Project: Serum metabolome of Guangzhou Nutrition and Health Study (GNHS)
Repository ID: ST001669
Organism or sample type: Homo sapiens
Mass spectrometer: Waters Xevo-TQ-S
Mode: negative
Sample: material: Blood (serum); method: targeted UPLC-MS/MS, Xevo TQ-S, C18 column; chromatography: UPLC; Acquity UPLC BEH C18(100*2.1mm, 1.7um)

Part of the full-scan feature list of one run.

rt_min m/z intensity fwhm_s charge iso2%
5.10 225.000 6.1e3 2 - -
5.16 418.900 2.3e3 2 - -
5.17 407.000 5.1e2 2 - -
5.28 222.000 2.0e5 3 - -
5.40 225.000 2.1e6 4 - -
5.41 222.000 1.9e5 4 - -
5.54 404.100 4.4e3 2 - -
5.69 225.000 4.1e3 1 - -
5.72 398.100 2.2e6 3 - -
5.72 225.000 4.7e3 2 - -
5.82 225.000 1.2e4 1 - -
5.82 286.000 6.8e3 1 - -
5.94 373.000 3.1e4 4 - -
